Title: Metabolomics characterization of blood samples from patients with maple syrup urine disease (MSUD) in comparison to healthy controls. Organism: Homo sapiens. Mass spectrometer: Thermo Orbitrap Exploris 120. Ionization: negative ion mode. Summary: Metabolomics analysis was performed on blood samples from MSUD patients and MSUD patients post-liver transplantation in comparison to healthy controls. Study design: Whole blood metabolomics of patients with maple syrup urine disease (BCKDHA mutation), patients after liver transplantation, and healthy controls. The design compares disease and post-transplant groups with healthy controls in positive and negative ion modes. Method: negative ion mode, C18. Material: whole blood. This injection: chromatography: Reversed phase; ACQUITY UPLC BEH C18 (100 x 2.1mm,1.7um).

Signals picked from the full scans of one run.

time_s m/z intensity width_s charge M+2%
35 274.9550 5.8e5 4 - -
35 434.8637 5.6e5 4 - -
35 385.9632 5.5e5 2 - -
35 399.9935 4.9e5 4 - -
35 129.0183 4.3e5 4 - -
35 80.9873 3.8e5 9 - -
35 530.7784 3.6e5 3 - -
35 315.9813 3.2e5 3 - -
35 232.9021 3.5e6 6 - -
35 148.0429 3.3e6 5 - -
35 116.0707 3.2e6 12 - -
35 320.0620 3.0e6 5 1 -
35 96.9859 2.6e6 6 - -
35 130.0500 2.6e6 5 - -
35 147.0290 2.4e6 5 - -
35 341.0386 2.4e6 3 - -
35 352.8609 1.9e6 5 - -
35 180.0659 1.4e6 6 - -
35 71.0128 1.2e6 5 - -
35 302.0515 1.2e6 4 - -
35 426.0355 9.4e5 3 - -
35 185.9933 9.2e5 5 - -
35 108.0193 8.4e5 5 - -
35 231.9991 8.3e5 5 - -
35 472.8192 7.5e5 5 - -
35 164.0111 7.0e5 4 - -
35 249.0029 5.9e5 2 - -
35 330.8789 5.8e5 7 - -
35 285.0728 5.8e5 2 - -
35 240.0511 5.1e5 5 - -
35 303.0936 5.1e5 6 - -
35 292.9234 4.5e5 3 - -
35 352.8137 4.3e5 6 - -
35 226.0117 4.3e5 2 - -
35 306.8348 4.3e5 4 - -
35 463.9905 3.6e5 5 - -
36 153.8677 2.4e6 6 - -
36 92.0244 1.7e6 7 - -
36 136.0273 9.4e5 6 - -
36 293.9995 6.1e5 5 - -
